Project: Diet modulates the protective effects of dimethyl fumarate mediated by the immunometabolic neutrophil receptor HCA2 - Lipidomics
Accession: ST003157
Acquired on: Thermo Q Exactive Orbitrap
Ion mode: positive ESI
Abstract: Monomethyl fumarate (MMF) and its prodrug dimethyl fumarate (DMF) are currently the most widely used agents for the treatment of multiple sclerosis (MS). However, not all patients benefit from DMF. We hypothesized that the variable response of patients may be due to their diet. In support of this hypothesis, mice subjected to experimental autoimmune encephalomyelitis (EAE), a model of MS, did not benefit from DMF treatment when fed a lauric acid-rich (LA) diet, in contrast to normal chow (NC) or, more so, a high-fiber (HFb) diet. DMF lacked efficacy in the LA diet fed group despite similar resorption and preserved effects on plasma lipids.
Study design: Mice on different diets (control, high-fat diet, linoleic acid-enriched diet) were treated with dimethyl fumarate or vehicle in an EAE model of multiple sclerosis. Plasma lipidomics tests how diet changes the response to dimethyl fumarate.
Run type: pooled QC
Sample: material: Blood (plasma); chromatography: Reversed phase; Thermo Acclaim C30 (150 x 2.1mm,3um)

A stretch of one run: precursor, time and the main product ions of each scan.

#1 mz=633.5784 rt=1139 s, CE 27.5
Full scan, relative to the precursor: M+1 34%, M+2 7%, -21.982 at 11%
91.949; 43 / 91.954; 68 / 193.111; 46 / 193.216; 44 / 301.873; 44 / 357.056; 50 / 460.006; 50 / 538.212; 49 / 568.845; 57 / 633.576; 100

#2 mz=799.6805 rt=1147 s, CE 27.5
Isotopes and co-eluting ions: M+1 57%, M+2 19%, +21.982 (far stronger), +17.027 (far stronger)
76.928; 21 / 91.951; 100 / 159.164; 25 / 161.841; 25 / 306.233; 25 / 425.372; 26 / 688.147; 27 / 771.649; 28

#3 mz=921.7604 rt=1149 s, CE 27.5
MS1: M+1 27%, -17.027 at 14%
67.055; 38 / 81.070; 62 / 91.953; 100 / 93.070; 31 / 95.086; 55 / 456.752; 30 / 528.435; 35 / 548.319; 40 / 621.461; 34 / 775.550; 37

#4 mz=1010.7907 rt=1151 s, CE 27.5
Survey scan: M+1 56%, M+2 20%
79.847; 16 / 79.969; 19 / 91.951; 100 / 103.498; 20 / 204.605; 23 / 258.353; 19 / 335.937; 20 / 481.642; 22

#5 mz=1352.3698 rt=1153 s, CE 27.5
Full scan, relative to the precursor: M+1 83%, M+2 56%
167.964; 56 / 212.069; 60 / 225.045; 59 / 239.096; 100 / 241.124; 54 / 299.064; 84 / 343.064; 60 / 355.068; 60 / 1031.539; 66

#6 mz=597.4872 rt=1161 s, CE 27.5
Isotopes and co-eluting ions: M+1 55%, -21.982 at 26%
67.055; 75 / 81.070; 100 / 91.949; 97 / 93.070; 66 / 95.086; 99 / 107.086; 36 / 109.102; 40 / 121.102; 39 / 215.105; 34 / 390.243; 39

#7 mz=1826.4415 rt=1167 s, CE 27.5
619.474; 15 / 621.487; 11 / 645.486; 41 / 650.430; 9 / 669.486; 17 / 899.711; 57 / 900.711; 39 / 949.727; 100 / 950.732; 75 / 1521.289; 10

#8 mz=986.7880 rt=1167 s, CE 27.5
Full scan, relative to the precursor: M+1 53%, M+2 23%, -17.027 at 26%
91.949; 100 / 91.955; 44 / 181.109; 28 / 334.363; 31 / 622.680; 28 / 770.637; 37

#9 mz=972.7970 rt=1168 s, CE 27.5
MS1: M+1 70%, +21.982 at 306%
91.954; 100 / 98.852; 30 / 287.922; 32 / 349.372; 29 / 417.195; 28 / 478.107; 33 / 693.446; 33 / 758.427; 32

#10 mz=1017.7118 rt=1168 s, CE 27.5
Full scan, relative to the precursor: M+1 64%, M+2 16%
71.103; 13 / 91.949; 43 / 91.955; 28 / 199.800; 15 / 199.818; 15 / 234.109; 17 / 247.303; 14 / 617.057; 16 / 645.488; 37 / 949.730; 100

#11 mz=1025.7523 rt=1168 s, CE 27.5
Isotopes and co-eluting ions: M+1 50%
91.948; 55 / 91.954; 43 / 278.160; 28 / 520.724; 31 / 697.514; 32 / 865.619; 34 / 873.760; 32 / 932.187; 33 / 947.316; 33 / 1025.743; 100

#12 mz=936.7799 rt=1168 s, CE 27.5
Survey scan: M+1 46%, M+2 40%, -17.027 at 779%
72.019; 24 / 91.948; 47 / 91.954; 100 / 142.994; 29 / 828.881; 30 / 884.639; 32 / 898.740; 29

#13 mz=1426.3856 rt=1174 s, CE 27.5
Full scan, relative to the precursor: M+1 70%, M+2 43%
167.054; 70 / 239.095; 100 / 299.062; 90 / 889.769; 68 / 1376.126; 86

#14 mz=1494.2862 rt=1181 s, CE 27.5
168.928; 7 / 467.412; 9 / 521.465; 8 / 543.440; 8 / 639.474; 7 / 682.300; 7 / 745.636; 55 / 771.649; 100

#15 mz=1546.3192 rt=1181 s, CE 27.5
541.429; 16 / 543.444; 12 / 745.637; 14 / 746.637; 13 / 771.653; 19 / 772.658; 14 / 797.665; 41 / 798.675; 35 / 823.679; 100 / 824.685; 96

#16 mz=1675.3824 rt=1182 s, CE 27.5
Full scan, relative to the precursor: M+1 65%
318.094; 18 / 410.968; 16 / 621.489; 19 / 645.490; 30 / 682.572; 20 / 899.721; 37 / 925.726; 79 / 926.736; 100 / 1123.459; 19 / 1167.952; 23

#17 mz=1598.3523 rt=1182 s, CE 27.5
162.247; 9 / 254.703; 10 / 523.383; 14 / 541.431; 20 / 616.501; 17 / 662.731; 14 / 797.668; 52 / 798.663; 69 / 823.681; 100 / 824.684; 93

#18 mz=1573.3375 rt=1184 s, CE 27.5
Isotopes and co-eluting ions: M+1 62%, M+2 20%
171.368; 22 / 273.062; 27 / 483.580; 32 / 594.874; 34 / 676.716; 37 / 797.668; 100 / 798.664; 85 / 824.690; 48 / 850.700; 77 / 1523.368; 37

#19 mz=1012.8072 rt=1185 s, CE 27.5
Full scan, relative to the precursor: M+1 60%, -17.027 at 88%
91.951; 100 / 351.653; 18 / 436.532; 20 / 497.053; 20 / 711.454; 23

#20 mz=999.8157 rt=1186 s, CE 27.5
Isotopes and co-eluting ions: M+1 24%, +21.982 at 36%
91.950; 100 / 128.989; 22 / 270.050; 24 / 382.195; 26 / 386.324; 24 / 766.435; 25

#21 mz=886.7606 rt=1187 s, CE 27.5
91.952; 100 / 248.041; 20 / 653.140; 19

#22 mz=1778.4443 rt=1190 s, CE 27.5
595.474; 14 / 621.492; 14 / 622.489; 13 / 645.483; 22 / 875.713; 58 / 876.725; 30 / 925.731; 100 / 926.727; 54 / 951.740; 16 / 979.627; 13

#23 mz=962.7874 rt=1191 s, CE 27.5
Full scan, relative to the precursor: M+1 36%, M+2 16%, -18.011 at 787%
91.950; 100 / 154.013; 28 / 257.868; 23 / 349.826; 26 / 400.442; 24 / 413.261; 25 / 719.367; 25 / 745.433; 26 / 817.496; 26

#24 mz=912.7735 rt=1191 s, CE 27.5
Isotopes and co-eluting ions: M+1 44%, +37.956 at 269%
91.949; 100 / 91.955; 87 / 214.098; 46 / 433.419; 43 / 489.888; 43 / 857.984; 43

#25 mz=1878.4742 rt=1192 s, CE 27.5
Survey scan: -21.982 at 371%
182.816; 47 / 198.093; 53 / 271.064; 60 / 388.771; 58 / 461.791; 62 / 505.931; 82 / 932.182; 77 / 1074.868; 82 / 1215.293; 100 / 1429.461; 92

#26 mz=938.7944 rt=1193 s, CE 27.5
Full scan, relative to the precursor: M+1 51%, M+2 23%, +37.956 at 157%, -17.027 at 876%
91.953; 100 / 94.949; 14 / 139.861; 12 / 305.901; 14 / 472.006; 17 / 614.374; 17 / 763.121; 19 / 833.250; 18

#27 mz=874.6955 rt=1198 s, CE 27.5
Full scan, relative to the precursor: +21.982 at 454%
80.036; 26 / 91.953; 100 / 95.086; 51 / 109.101; 27 / 156.808; 27 / 184.074; 30 / 874.693; 73

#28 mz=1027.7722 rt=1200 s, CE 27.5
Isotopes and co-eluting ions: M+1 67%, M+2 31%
91.950; 100 / 684.953; 34 / 896.374; 31 / 1027.764; 86

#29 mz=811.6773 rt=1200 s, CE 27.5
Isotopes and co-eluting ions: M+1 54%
89.864; 18 / 91.950; 76 / 127.945; 20 / 184.074; 40 / 427.980; 25 / 483.493; 24 / 811.681; 100

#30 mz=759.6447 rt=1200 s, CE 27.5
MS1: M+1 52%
91.951; 100 / 94.914; 21 / 148.936; 20 / 184.074; 80 / 483.697; 26 / 759.645; 65

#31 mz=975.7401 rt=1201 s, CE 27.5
91.950; 43 / 93.070; 38 / 95.086; 38 / 119.086; 41 / 145.102; 34 / 298.077; 34 / 529.464; 41 / 641.397; 35 / 834.103; 41 / 975.730; 100

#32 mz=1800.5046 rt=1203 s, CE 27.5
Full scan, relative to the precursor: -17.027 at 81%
160.737; 65 / 167.988; 100 / 232.055; 87 / 341.436; 95 / 405.345; 98

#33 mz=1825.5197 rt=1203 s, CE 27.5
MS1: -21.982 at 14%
134.475; 63 / 154.190; 65 / 248.218; 90 / 273.605; 89 / 318.809; 100

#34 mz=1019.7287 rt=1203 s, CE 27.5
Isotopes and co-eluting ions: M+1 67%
91.947; 30 / 91.954; 100 / 160.813; 17 / 182.860; 14 / 249.864; 13 / 389.864; 15 / 500.920; 15 / 647.498; 28 / 815.151; 17 / 951.739; 70

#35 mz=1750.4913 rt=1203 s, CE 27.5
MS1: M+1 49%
218.724; 71 / 246.003; 72 / 458.438; 77 / 599.497; 96 / 649.842; 86 / 810.423; 86 / 989.520; 91 / 1231.286; 88 / 1305.446; 82 / 1528.901; 100

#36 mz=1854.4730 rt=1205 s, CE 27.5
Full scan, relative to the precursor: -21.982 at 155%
235.328; 17 / 282.113; 19 / 319.609; 19 / 445.922; 22 / 515.783; 24 / 597.485; 21 / 602.648; 23 / 925.733; 82 / 951.737; 100

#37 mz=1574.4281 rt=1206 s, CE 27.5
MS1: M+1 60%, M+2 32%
109.187; 40 / 111.648; 39 / 130.044; 45 / 150.916; 39 / 225.044; 52 / 453.346; 63 / 688.544; 83 / 1504.888; 100

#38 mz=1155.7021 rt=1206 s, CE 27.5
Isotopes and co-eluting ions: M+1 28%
90.977; 59 / 91.952; 100 / 101.910; 22 / 158.965; 65 / 238.126; 22 / 352.688; 27 / 807.388; 30 / 1068.950; 30

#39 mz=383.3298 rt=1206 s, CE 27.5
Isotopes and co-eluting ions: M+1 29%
67.897; 3 / 75.040; 4 / 81.070; 7 / 91.953; 7 / 133.103; 4 / 183.017; 4 / 211.151; 4 / 255.124; 4 / 383.332; 100

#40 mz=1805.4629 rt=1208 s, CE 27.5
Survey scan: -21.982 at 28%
410.419; 18 / 547.913; 24 / 647.500; 35 / 875.711; 47 / 901.725; 32 / 925.730; 85 / 926.735; 40 / 951.740; 100 / 952.747; 41 / 1476.850; 25

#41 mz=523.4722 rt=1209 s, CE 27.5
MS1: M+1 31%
57.070; 64 / 71.086; 66 / 85.101; 48 / 91.950; 100 / 95.086; 78 / 158.909; 40 / 173.977; 36 / 181.021; 37 / 323.879; 44 / 482.484; 43

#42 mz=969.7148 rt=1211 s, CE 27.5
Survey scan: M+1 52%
91.951; 43 / 131.928; 13 / 143.165; 15 / 243.222; 15 / 306.259; 14 / 322.155; 17 / 460.971; 18 / 626.069; 17 / 901.728; 100

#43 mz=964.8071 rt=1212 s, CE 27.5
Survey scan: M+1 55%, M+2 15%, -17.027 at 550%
91.948; 46 / 91.954; 100 / 361.698; 38 / 441.811; 37

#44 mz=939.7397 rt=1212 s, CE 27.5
91.950; 100 / 103.071; 18 / 130.082; 20 / 135.157; 21 / 650.684; 22 / 795.873; 26 / 939.736; 74

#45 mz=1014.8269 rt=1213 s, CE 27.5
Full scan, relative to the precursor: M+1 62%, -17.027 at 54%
91.952; 100 / 117.160; 39 / 230.932; 40 / 394.715; 47 / 513.512; 51

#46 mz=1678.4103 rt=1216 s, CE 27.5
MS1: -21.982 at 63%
575.505; 9 / 597.488; 8 / 602.526; 8 / 621.489; 9 / 623.508; 10 / 645.489; 18 / 647.505; 7 / 799.677; 11 / 901.729; 100 / 927.746; 78

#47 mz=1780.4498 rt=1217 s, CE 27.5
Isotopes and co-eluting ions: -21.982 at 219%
279.060; 14 / 432.533; 13 / 602.527; 16 / 649.520; 16 / 742.897; 15 / 765.062; 14 / 865.336; 17 / 901.721; 100 / 933.479; 17 / 1167.588; 18

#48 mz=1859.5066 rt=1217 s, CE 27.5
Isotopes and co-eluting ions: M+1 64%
349.969; 79 / 394.857; 87 / 588.896; 87 / 661.746; 91 / 682.639; 88 / 714.362; 100 / 755.128; 92 / 797.714; 94 / 913.937; 86 / 1536.885; 92

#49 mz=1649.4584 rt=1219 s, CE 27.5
521.457; 41 / 547.475; 44 / 549.490; 81 / 550.495; 32 / 573.492; 76 / 574.496; 30 / 575.506; 100 / 576.511; 54 / 601.522; 93 / 602.523; 33

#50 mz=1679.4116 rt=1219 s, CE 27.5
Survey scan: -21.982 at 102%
125.275; 10 / 153.592; 10 / 165.111; 11 / 490.297; 14 / 575.505; 17 / 576.507; 22 / 901.727; 100 / 902.731; 82 / 927.747; 69 / 928.743; 88

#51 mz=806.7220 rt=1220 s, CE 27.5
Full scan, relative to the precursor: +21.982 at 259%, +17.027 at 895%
66.906; 11 / 91.951; 100 / 174.970; 10 / 184.075; 18 / 308.333; 12 / 758.150; 14

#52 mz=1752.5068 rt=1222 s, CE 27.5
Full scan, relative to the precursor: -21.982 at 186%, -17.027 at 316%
165.290; 15 / 239.238; 18 / 266.718; 16 / 294.044; 16 / 396.340; 15 / 575.505; 100 / 576.507; 30 / 599.509; 52 / 601.526; 34 / 1506.806; 26

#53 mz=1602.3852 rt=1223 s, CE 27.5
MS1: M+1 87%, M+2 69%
166.489; 30 / 392.008; 36 / 570.368; 33 / 722.193; 32 / 763.120; 35 / 816.431; 36 / 851.714; 100 / 1084.031; 37 / 1193.591; 39 / 1353.665; 39

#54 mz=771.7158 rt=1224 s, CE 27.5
56.940; 16 / 71.086; 21 / 91.952; 100 / 117.096; 17 / 310.137; 20 / 338.136; 26 / 721.190; 20

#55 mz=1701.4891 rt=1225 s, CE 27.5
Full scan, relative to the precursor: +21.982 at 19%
263.238; 11 / 496.261; 11 / 547.473; 11 / 549.495; 29 / 573.490; 23 / 575.505; 100 / 599.506; 60 / 601.519; 40 / 845.697; 11 / 1390.337; 14

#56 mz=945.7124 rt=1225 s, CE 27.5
91.950; 28 / 95.086; 6 / 338.711; 3 / 391.698; 4 / 575.502; 13 / 597.487; 22 / 599.506; 9 / 621.484; 9 / 877.729; 100

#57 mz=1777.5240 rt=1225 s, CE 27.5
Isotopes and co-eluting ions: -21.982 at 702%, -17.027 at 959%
237.618; 16 / 263.240; 17 / 346.394; 16 / 399.767; 18 / 575.508; 100 / 577.521; 63 / 599.503; 54 / 601.525; 28 / 623.508; 28 / 649.524; 37

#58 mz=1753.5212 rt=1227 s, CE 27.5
123.117; 11 / 135.117; 14 / 263.237; 18 / 337.276; 10 / 575.505; 83 / 576.509; 29 / 599.506; 94 / 600.507; 28 / 601.521; 100 / 602.523; 33

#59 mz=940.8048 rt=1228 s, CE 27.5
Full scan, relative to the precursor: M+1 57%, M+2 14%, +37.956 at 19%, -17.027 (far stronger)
67.391; 27 / 73.564; 34 / 80.126; 28 / 91.953; 100 / 114.664; 29 / 132.726; 31 / 134.474; 28 / 136.682; 31 / 738.899; 37 / 762.100; 35

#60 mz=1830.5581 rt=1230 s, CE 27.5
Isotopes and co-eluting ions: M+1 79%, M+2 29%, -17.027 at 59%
130.070; 41 / 138.609; 44 / 201.618; 48 / 351.902; 62 / 384.475; 78 / 601.522; 100 / 1239.089; 85

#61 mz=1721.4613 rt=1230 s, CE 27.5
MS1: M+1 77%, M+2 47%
504.180; 28 / 571.632; 30 / 634.457; 31 / 865.733; 74 / 866.736; 75 / 877.731; 100 / 878.740; 96 / 903.747; 51 / 904.755; 59 / 1690.408; 41

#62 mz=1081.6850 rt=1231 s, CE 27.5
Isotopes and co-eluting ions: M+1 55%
90.977; 100 / 91.951; 64 / 158.889; 16 / 158.965; 87 / 226.953; 36 / 380.219; 14 / 485.258; 14 / 677.434; 17 / 798.122; 15 / 874.726; 16

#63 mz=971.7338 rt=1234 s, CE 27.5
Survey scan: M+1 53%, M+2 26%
75.923; 11 / 91.953; 41 / 101.066; 14 / 111.081; 10 / 486.783; 13 / 621.482; 15 / 662.328; 13 / 891.621; 15 / 903.741; 100

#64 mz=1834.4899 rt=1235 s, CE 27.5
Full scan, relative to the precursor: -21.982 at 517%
133.101; 24 / 208.373; 21 / 270.231; 25 / 339.291; 27 / 569.047; 32 / 604.539; 35 / 683.389; 34 / 927.748; 93 / 929.761; 78 / 953.768; 100

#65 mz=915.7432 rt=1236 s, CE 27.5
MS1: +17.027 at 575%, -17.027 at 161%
83.103; 22 / 91.948; 47 / 91.954; 66 / 398.004; 27 / 408.200; 27 / 897.361; 29 / 915.735; 100

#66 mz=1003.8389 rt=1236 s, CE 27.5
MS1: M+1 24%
71.027; 25 / 80.107; 27 / 91.954; 100 / 93.070; 31 / 761.760; 37

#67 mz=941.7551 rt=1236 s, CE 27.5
75.983; 21 / 91.037; 20 / 91.952; 100 / 199.173; 22 / 214.806; 21 / 512.041; 24 / 598.725; 24 / 709.759; 23 / 758.448; 20 / 941.750; 82

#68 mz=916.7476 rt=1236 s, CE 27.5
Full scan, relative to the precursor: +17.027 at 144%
91.950; 72 / 97.925; 34 / 118.122; 52 / 121.101; 42 / 264.269; 62 / 313.264; 35 / 334.028; 43 / 385.398; 34 / 745.687; 44 / 916.746; 100

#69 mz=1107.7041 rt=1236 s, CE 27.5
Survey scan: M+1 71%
90.977; 88 / 91.950; 54 / 134.822; 12 / 158.965; 100 / 226.952; 36 / 399.995; 15 / 594.687; 15 / 903.738; 16

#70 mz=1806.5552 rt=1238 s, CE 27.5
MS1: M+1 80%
265.254; 34 / 339.288; 53 / 577.524; 100 / 578.530; 47 / 598.946; 28 / 603.539; 86 / 625.527; 32 / 661.259; 25 / 989.732; 26 / 1560.363; 29

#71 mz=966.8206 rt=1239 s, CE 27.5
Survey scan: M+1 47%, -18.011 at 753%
91.949; 100 / 91.956; 26 / 151.012; 13 / 213.030; 12 / 215.263; 12 / 312.739; 12 / 346.166; 13 / 629.265; 15

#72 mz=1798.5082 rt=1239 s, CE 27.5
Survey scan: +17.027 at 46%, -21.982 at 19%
124.582; 52 / 132.575; 56 / 150.552; 59 / 197.519; 64 / 207.084; 62 / 214.826; 72 / 327.920; 85 / 605.107; 93 / 662.799; 100 / 787.272; 100

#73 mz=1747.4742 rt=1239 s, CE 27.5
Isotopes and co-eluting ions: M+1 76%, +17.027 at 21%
126.119; 31 / 165.208; 39 / 167.801; 35 / 320.286; 52 / 613.542; 57 / 903.743; 100 / 904.744; 85 / 967.268; 64 / 1019.890; 73

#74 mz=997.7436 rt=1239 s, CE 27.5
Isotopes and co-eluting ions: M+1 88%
87.082; 12 / 91.949; 30 / 222.130; 13 / 247.884; 14 / 320.699; 14 / 342.960; 14 / 543.950; 16 / 929.759; 100

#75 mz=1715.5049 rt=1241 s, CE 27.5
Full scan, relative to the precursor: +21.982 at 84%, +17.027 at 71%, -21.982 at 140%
386.769; 5 / 511.024; 6 / 599.509; 14 / 621.486; 9 / 647.508; 9 / 834.755; 22 / 835.764; 12 / 903.746; 100 / 904.749; 74 / 1567.472; 7

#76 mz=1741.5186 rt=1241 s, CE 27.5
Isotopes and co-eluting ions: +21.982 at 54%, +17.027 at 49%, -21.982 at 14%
349.443; 5 / 603.532; 6 / 625.103; 5 / 625.518; 11 / 647.505; 18 / 649.515; 6 / 834.759; 12 / 929.761; 100 / 930.765; 82 / 1453.502; 6

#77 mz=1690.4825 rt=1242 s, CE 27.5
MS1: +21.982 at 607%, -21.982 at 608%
236.134; 27 / 307.882; 29 / 570.552; 63 / 575.510; 82 / 576.499; 40 / 807.915; 40 / 834.766; 47 / 877.736; 58 / 878.722; 43 / 879.747; 100

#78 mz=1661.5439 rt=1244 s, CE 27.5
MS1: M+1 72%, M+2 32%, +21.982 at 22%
523.474; 47 / 549.489; 66 / 550.491; 37 / 570.549; 100 / 571.551; 45 / 575.506; 59 / 576.510; 33 / 577.523; 50 / 578.526; 28 / 603.540; 23

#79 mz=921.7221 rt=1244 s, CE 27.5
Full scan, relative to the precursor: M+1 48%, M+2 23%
91.951; 19 / 162.813; 8 / 180.826; 8 / 407.696; 8 / 549.486; 9 / 571.471; 12 / 577.517; 10 / 597.491; 14 / 671.180; 8 / 853.729; 100

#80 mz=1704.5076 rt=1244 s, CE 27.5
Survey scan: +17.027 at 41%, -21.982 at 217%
176.234; 27 / 369.468; 35 / 557.784; 35 / 575.505; 53 / 577.523; 100 / 601.524; 54 / 618.262; 40 / 646.686; 37 / 962.243; 44 / 1119.327; 53

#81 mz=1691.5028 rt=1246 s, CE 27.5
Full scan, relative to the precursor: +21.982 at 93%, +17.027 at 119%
575.506; 6 / 577.525; 4 / 592.535; 7 / 597.491; 7 / 599.507; 6 / 601.525; 7 / 623.504; 9 / 834.759; 34 / 879.744; 100 / 880.747; 4

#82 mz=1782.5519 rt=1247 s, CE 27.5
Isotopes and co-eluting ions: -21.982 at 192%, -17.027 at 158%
135.117; 17 / 339.293; 15 / 575.504; 40 / 576.511; 15 / 577.522; 100 / 578.525; 32 / 601.518; 54 / 602.524; 13 / 603.533; 49 / 651.540; 29

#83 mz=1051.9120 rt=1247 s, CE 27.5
86.097; 8 / 91.949; 19 / 91.956; 6 / 184.074; 100 / 225.877; 3 / 404.141; 3 / 480.177; 3 / 524.521; 3 / 544.481; 3 / 719.495; 3

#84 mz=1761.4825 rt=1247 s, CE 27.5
576.510; 35 / 577.518; 42 / 578.524; 28 / 601.521; 52 / 602.525; 100 / 603.531; 84 / 604.539; 62 / 879.748; 29 / 929.760; 45 / 930.761; 30

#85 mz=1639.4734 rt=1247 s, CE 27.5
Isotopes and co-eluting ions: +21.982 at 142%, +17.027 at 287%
233.671; 23 / 479.550; 24 / 503.152; 26 / 537.737; 27 / 596.865; 26 / 645.281; 25 / 649.892; 26 / 827.714; 100 / 834.758; 98 / 1425.113; 31

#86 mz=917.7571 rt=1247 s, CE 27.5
79.876; 20 / 91.953; 97 / 108.085; 22 / 235.834; 26 / 401.219; 25 / 917.750; 100

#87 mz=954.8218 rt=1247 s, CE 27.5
69.070; 41 / 81.070; 45 / 91.952; 100 / 95.086; 47 / 97.101; 42 / 121.102; 37 / 517.088; 40 / 650.034; 37 / 664.757; 39 / 913.962; 36

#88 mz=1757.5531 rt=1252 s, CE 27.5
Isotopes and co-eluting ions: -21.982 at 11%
265.253; 13 / 575.505; 49 / 576.508; 19 / 577.521; 45 / 578.522; 17 / 599.508; 17 / 601.521; 100 / 602.524; 35 / 603.537; 61 / 604.542; 20

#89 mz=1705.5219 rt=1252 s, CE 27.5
239.238; 12 / 549.493; 18 / 551.509; 23 / 575.505; 100 / 576.510; 32 / 577.521; 67 / 578.525; 28 / 601.521; 61 / 602.526; 19 / 603.541; 13

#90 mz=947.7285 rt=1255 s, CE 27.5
91.950; 22 / 91.955; 10 / 114.074; 10 / 372.398; 12 / 544.700; 11 / 597.489; 12 / 879.744; 100

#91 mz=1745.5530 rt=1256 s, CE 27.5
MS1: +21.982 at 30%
147.463; 41 / 241.647; 46 / 268.190; 44 / 291.001; 51 / 577.518; 100 / 589.515; 70 / 596.518; 52 / 601.509; 73 / 953.802; 65 / 1010.668; 67

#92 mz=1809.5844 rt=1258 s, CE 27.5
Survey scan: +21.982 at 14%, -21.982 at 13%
147.186; 33 / 152.566; 39 / 153.519; 32 / 174.992; 39 / 226.994; 44 / 339.292; 59 / 577.519; 100 / 603.540; 69 / 1749.405; 75

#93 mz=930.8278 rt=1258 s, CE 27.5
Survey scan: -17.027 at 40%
67.055; 74 / 81.070; 90 / 83.086; 67 / 91.950; 91 / 95.086; 100 / 109.101; 57 / 121.102; 48 / 356.894; 45 / 629.554; 47 / 674.526; 54

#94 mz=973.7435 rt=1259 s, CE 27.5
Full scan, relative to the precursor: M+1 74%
91.949; 96 / 91.955; 53 / 106.849; 26 / 599.503; 28 / 905.753; 100

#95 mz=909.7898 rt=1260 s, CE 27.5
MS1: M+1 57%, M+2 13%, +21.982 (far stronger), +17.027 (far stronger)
81.070; 19 / 83.086; 15 / 91.952; 18 / 95.086; 20 / 287.238; 14 / 315.269; 16 / 339.290; 14 / 626.520; 15 / 627.531; 26 / 909.783; 100

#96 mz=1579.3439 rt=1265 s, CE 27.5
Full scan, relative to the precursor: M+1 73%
577.522; 10 / 578.528; 6 / 599.503; 18 / 600.508; 10 / 603.531; 7 / 604.539; 3 / 625.517; 10 / 626.519; 8 / 881.760; 100 / 882.763; 97

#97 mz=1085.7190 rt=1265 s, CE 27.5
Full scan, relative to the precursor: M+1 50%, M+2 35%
89.023; 5 / 90.977; 100 / 91.951; 56 / 121.861; 6 / 158.965; 95 / 226.953; 27 / 881.755; 8

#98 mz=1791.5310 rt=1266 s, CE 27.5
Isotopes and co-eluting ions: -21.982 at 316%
577.525; 18 / 603.533; 65 / 604.537; 66 / 605.550; 38 / 625.516; 18 / 630.558; 21 / 881.763; 36 / 906.759; 16 / 931.777; 100 / 932.766; 51

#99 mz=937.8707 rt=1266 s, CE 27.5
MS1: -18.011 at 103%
91.949; 97 / 91.954; 100 / 109.102; 50 / 115.053; 47 / 142.168; 47 / 164.174; 47 / 355.417; 51 / 369.350; 81 / 464.115; 52 / 855.739; 71

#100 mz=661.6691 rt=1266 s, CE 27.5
74.946; 18 / 75.026; 47 / 91.951; 94 / 93.037; 90 / 111.008; 20 / 111.854; 19 / 116.053; 24 / 330.278; 24 / 643.886; 24 / 661.675; 100
